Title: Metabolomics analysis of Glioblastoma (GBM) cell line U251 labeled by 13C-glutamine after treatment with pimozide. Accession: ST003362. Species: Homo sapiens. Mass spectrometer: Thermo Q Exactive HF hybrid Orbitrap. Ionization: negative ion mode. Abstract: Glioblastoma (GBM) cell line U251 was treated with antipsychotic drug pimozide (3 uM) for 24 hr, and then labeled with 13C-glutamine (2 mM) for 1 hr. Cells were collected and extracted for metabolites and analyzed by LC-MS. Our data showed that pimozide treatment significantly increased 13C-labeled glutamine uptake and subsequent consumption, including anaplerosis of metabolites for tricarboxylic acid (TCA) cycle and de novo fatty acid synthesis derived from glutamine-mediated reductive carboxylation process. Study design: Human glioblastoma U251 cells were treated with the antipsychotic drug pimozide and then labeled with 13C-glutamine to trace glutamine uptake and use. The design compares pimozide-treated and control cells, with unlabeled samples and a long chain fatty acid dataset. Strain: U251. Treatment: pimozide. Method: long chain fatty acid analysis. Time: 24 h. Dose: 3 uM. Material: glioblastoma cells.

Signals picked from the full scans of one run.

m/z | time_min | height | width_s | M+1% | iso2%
383.329 | 10.19 | 9.5e5 | 3 | 24 | 4
524.279 | 10.21 | 2.9e6 | 3 | 30 | 6
535.352 | 10.21 | 4.7e5 | 3 | 32 | 7
588.332 | 10.22 | 1.7e6 | 3 | 33 | 7
602.347 | 10.22 | 1.2e6 | 3 | 34 | 8
371.244 | 10.22 | 4.3e5 | 3 | 26 | -
479.242 | 10.24 | 1.1e6 | 3 | 25 | -
393.286 | 10.24 | 6.1e5 | 3 | 23 | 4
379.271 | 10.24 | 5.7e5 | 3 | 21 | -
595.290 | 10.25 | 2.7e6 | 4 | 30 | -
612.333 | 10.26 | 4.4e5 | 3 | 35 | 11
476.279 | 10.26 | 4.4e5 | 6 | 27 | -
233.155 | 10.28 | 1.6e6 | 5 | 17 | -
297.153 | 10.30 | 7.1e6 | 5 | 18 | -
269.212 | 10.31 | 7.4e5 | 4 | 18 | -
185.155 | 10.32 | 2.0e6 | 3 | 12 | -
564.332 | 10.32 | 1.4e6 | 6 | 31 | -
578.347 | 10.33 | 9.8e5 | 6 | 30 | -
481.258 | 10.33 | 9.1e5 | 3 | 24 | 14
452.279 | 10.33 | 2.9e6 | 3 | 24 | 4
508.269 | 10.34 | 7.1e5 | 4 | 26 | 5
452.315 | 10.34 | 6.3e5 | 3 | 27 | -
466.331 | 10.34 | 4.3e5 | 3 | 26 | -
271.228 | 10.35 | 1.0e6 | 3 | 18 | 8
311.169 | 10.36 | 1.4e6 | 11 | 19 | -
544.268 | 10.36 | 5.0e5 | 4 | 30 | 7
323.187 | 10.39 | 6.0e5 | 22 | - | -
622.337 | 10.39 | 5.9e5 | 3 | - | -
374.140 | 10.39 | 4.7e5 | 3 | 27 | -
540.331 | 10.40 | 2.2e7 | 3 | 28 | 6
554.347 | 10.40 | 1.7e7 | 3 | 29 | 6
612.262 | 10.40 | 5.2e5 | 3 | 39 | -
480.309 | 10.40 | 4.3e5 | 3 | 30 | -
583.289 | 10.40 | 1.0e6 | 3 | 25 | -
537.331 | 10.40 | 9.2e5 | 3 | - | -
500.278 | 10.41 | 8.2e6 | 3 | 28 | -
568.269 | 10.42 | 2.8e6 | 3 | 33 | 8
619.291 | 10.43 | 1.8e7 | 3 | 32 | 7
524.278 | 10.43 | 5.6e6 | 3 | 30 | 6
481.258 | 10.45 | 4.1e5 | 4 | 25 | 7
271.228 | 10.46 | 5.2e5 | 3 | - | -
588.332 | 10.46 | 3.0e6 | 3 | 31 | 8
602.347 | 10.46 | 2.2e6 | 3 | 33 | 8
243.197 | 10.47 | 5.2e5 | 3 | 16 | 6
552.331 | 10.48 | 1.2e6 | 3 | 30 | -
612.333 | 10.48 | 9.7e5 | 3 | 32 | 7
566.348 | 10.48 | 8.5e5 | 3 | 30 | 7
626.348 | 10.48 | 6.5e5 | 3 | 36 | -
501.211 | 10.50 | 3.4e6 | 3 | 33 | 6
643.291 | 10.50 | 1.9e6 | 3 | 35 | 9
311.169 | 10.51 | 1.5e6 | 5 | - | -
496.269 | 10.52 | 9.6e6 | 4 | 25 | -
518.250 | 10.52 | 4.8e5 | 4 | 25 | -
329.155 | 10.52 | 4.2e5 | 3 | 27 | -
520.268 | 10.54 | 1.3e6 | 10 | 27 | -
269.212 | 10.54 | 7.2e5 | 12 | - | -
578.347 | 10.54 | 5.6e5 | 4 | - | -
564.332 | 10.55 | 8.6e5 | 4 | 29 | -
590.347 | 10.55 | 5.7e5 | 3 | 33 | 8
604.363 | 10.55 | 4.0e5 | 3 | 33 | 8
526.294 | 10.55 | 1.7e6 | 3 | 31 | 6
607.289 | 10.55 | 6.5e5 | 3 | 38 | 9
630.389 | 10.56 | 1.9e6 | 3 | 37 | 9
571.290 | 10.59 | 4.5e6 | 3 | 28 | 7
596.293 | 10.59 | 9.0e5 | 8 | - | -
271.228 | 10.59 | 1.0e6 | 3 | 18 | 4
595.290 | 10.60 | 2.9e6 | 8 | - | -
614.348 | 10.61 | 4.5e5 | 3 | 36 | 9
452.279 | 10.64 | 1.8e7 | 3 | 24 | 4
552.204 | 10.64 | 3.9e5 | 2 | 35 | 12
279.164 | 10.65 | 4.8e5 | 5 | - | -
257.212 | 10.66 | 4.7e5 | 3 | 15 | -
481.257 | 10.67 | 1.0e6 | 3 | 27 | 12
622.339 | 10.67 | 6.3e5 | 5 | 34 | 8
544.267 | 10.68 | 6.5e5 | 3 | 32 | -
508.268 | 10.69 | 7.2e5 | 5 | 28 | -
540.331 | 10.70 | 5.6e7 | 4 | 29 | 6
537.331 | 10.70 | 2.8e6 | 3 | 29 | -
480.309 | 10.70 | 1.3e6 | 3 | 29 | 6
554.347 | 10.70 | 4.7e7 | 3 | 29 | 6
568.269 | 10.71 | 3.5e6 | 5 | 33 | -
388.156 | 10.73 | 9.8e6 | 4 | 26 | 4
612.263 | 10.73 | 5.5e5 | 6 | - | -
619.290 | 10.74 | 2.2e7 | 4 | 32 | 8
583.289 | 10.74 | 1.0e6 | 3 | 30 | 7
409.344 | 10.75 | 1.2e6 | 3 | 28 | 5
444.333 | 10.75 | 3.9e5 | 3 | 26 | 5
481.257 | 10.77 | 4.3e5 | 4 | 25 | 6
570.284 | 10.78 | 2.2e6 | 4 | 31 | -
526.294 | 10.79 | 2.7e6 | 3 | 30 | -
643.291 | 10.79 | 3.4e6 | 3 | 34 | -
279.163 | 10.79 | 1.2e6 | 5 | 15 | 4
271.228 | 10.81 | 4.3e5 | 3 | 19 | -
492.346 | 10.83 | 6.2e5 | 3 | 28 | 7
478.331 | 10.83 | 9.6e5 | 3 | 28 | -
614.349 | 10.84 | 7.9e5 | 2 | 36 | 9
628.364 | 10.84 | 5.2e5 | 2 | 37 | 8
645.306 | 10.85 | 2.9e6 | 2 | 33 | -
546.284 | 10.85 | 1.6e6 | 4 | 30 | -
388.344 | 10.85 | 6.8e5 | 3 | - | -
374.328 | 10.85 | 4.9e5 | 3 | 25 | -
607.290 | 10.86 | 1.2e6 | 2 | 32 | 8
566.347 | 10.87 | 7.8e6 | 3 | 30 | 7
580.363 | 10.87 | 5.4e6 | 3 | 32 | 7
496.268 | 10.88 | 2.3e7 | 5 | 25 | 5
221.155 | 10.88 | 1.2e6 | 3 | 16 | -
518.250 | 10.88 | 7.8e5 | 5 | 26 | -
277.145 | 10.88 | 5.8e5 | 3 | 18 | -
478.294 | 10.89 | 6.1e6 | 3 | 26 | 5
621.306 | 10.91 | 5.6e6 | 6 | 33 | -
506.092 | 10.91 | 3.9e5 | 2 | 39 | 13
388.156 | 10.91 | 3.0e7 | 3 | 26 | 4
451.151 | 10.91 | 6.3e5 | 3 | 25 | -
528.273 | 10.92 | 1.2e6 | 3 | 30 | -
571.289 | 10.93 | 1.8e7 | 5 | 28 | 7
552.273 | 10.93 | 8.2e5 | 3 | 33 | 6
623.312 | 10.93 | 4.2e5 | 6 | - | -
563.348 | 10.94 | 7.6e5 | 3 | 32 | 8
566.347 | 10.95 | 1.9e7 | 3 | 30 | 7
580.363 | 10.95 | 1.3e7 | 3 | 32 | 7
590.347 | 10.96 | 6.6e5 | 3 | 32 | 8
604.362 | 10.96 | 4.5e5 | 3 | - | -
648.350 | 10.96 | 5.2e5 | 4 | - | -
526.294 | 10.96 | 5.6e5 | 3 | 30 | -
269.212 | 10.96 | 5.2e5 | 4 | 20 | -
638.278 | 10.96 | 4.0e5 | 4 | - | -
616.327 | 10.97 | 4.2e5 | 3 | 36 | -
478.331 | 10.98 | 4.3e5 | 3 | 27 | 8
595.290 | 10.99 | 9.3e5 | 5 | - | -
297.244 | 11.01 | 6.1e5 | 3 | 21 | -
279.164 | 11.02 | 4.2e6 | 4 | - | -
502.294 | 11.02 | 4.5e5 | 3 | 26 | -
526.351 | 11.03 | 8.5e6 | 3 | 29 | 6
280.167 | 11.03 | 6.2e5 | 4 | - | -
540.367 | 11.03 | 6.0e6 | 3 | 29 | 6
507.273 | 11.05 | 1.3e6 | 3 | 30 | -
309.174 | 11.05 | 4.3e6 | 4 | 16 | -
497.167 | 11.05 | 4.7e5 | 20 | 28 | 12
284.223 | 11.06 | 2.0e6 | 3 | 19 | -
248.080 | 11.06 | 9.8e5 | 23 | 28 | -
443.317 | 11.07 | 2.4e6 | 3 | 33 | 6
622.211 | 11.08 | 5.6e5 | 5 | 37 | -
522.284 | 11.08 | 3.9e7 | 6 | - | -
523.287 | 11.09 | 1.1e7 | 6 | 20 | -
544.265 | 11.09 | 1.2e6 | 6 | - | -
570.285 | 11.09 | 2.4e6 | 5 | - | -
223.171 | 11.09 | 4.6e5 | 3 | 17 | 17
243.197 | 11.11 | 4.7e5 | 3 | 18 | -
504.271 | 11.12 | 4.0e5 | 2 | 26 | -
271.228 | 11.12 | 8.0e5 | 3 | 17 | -
436.284 | 11.12 | 2.9e7 | 3 | 24 | 4
536.209 | 11.12 | 3.9e5 | 2 | 43 | -
531.272 | 11.13 | 1.2e6 | 3 | 31 | -
597.305 | 11.13 | 2.9e7 | 6 | 31 | 7
555.274 | 11.15 | 4.1e5 | 5 | 34 | -
343.171 | 11.15 | 1.2e6 | 4 | - | -
269.212 | 11.16 | 5.5e5 | 7 | - | -
478.294 | 11.17 | 2.0e7 | 3 | 26 | 5
524.336 | 11.18 | 2.4e6 | 3 | 29 | -
538.351 | 11.18 | 1.8e6 | 3 | 30 | -
526.294 | 11.18 | 9.0e5 | 2 | 28 | 7
470.349 | 11.19 | 4.2e5 | 3 | - | -
645.306 | 11.19 | 1.5e6 | 5 | 36 | 8
536.299 | 11.22 | 5.3e5 | 5 | - | -
563.348 | 11.23 | 1.7e6 | 4 | 33 | 8
566.348 | 11.23 | 3.9e7 | 4 | 31 | 7
580.363 | 11.23 | 3.0e7 | 3 | 31 | 7
546.284 | 11.23 | 1.3e6 | 7 | 30 | 6
506.325 | 11.23 | 7.2e5 | 3 | - | -
638.278 | 11.23 | 4.3e5 | 5 | 47 | -
569.360 | 11.24 | 4.8e5 | 5 | 24 | -
512.336 | 11.24 | 4.8e5 | 3 | 29 | -
297.244 | 11.24 | 1.2e6 | 7 | 21 | -
648.351 | 11.24 | 5.6e5 | 8 | 34 | -
554.347 | 11.25 | 1.3e6 | 3 | 32 | 4
311.169 | 11.26 | 1.7e7 | 8 | 19 | 4
502.294 | 11.26 | 8.4e5 | 3 | 28 | 6
498.355 | 11.28 | 4.5e5 | 3 | - | -
600.389 | 11.28 | 1.8e6 | 3 | 33 | 7
614.406 | 11.28 | 1.4e6 | 3 | 34 | 7
343.171 | 11.30 | 4.0e6 | 3 | 26 | -
554.290 | 11.30 | 4.1e5 | 3 | - | -
557.311 | 11.30 | 1.4e6 | 4 | 29 | 8
528.310 | 11.31 | 3.8e6 | 3 | 31 | 6
253.134 | 11.31 | 4.3e5 | 4 | - | -
590.347 | 11.31 | 1.1e6 | 3 | 33 | 9
604.363 | 11.31 | 7.6e5 | 3 | 37 | 8
645.306 | 11.32 | 1.5e6 | 2 | 36 | 8
621.307 | 11.34 | 4.3e7 | 4 | 32 | 8
199.171 | 11.34 | 1.1e7 | 3 | 13 | 2
689.294 | 11.34 | 4.1e5 | 4 | 35 | 13
721.232 | 11.34 | 1.1e6 | 3 | 41 | 14
703.310 | 11.34 | 5.6e5 | 4 | 42 | 9
699.420 | 11.35 | 9.3e5 | 3 | 35 | 11
685.404 | 11.35 | 7.7e5 | 3 | 37 | -
616.365 | 11.37 | 9.1e5 | 3 | 37 | 8
630.379 | 11.37 | 6.0e5 | 3 | 36 | 10
507.273 | 11.37 | 1.1e6 | 4 | - | -
483.273 | 11.38 | 9.5e5 | 3 | 26 | 14
466.294 | 11.39 | 1.3e6 | 3 | 25 | 5
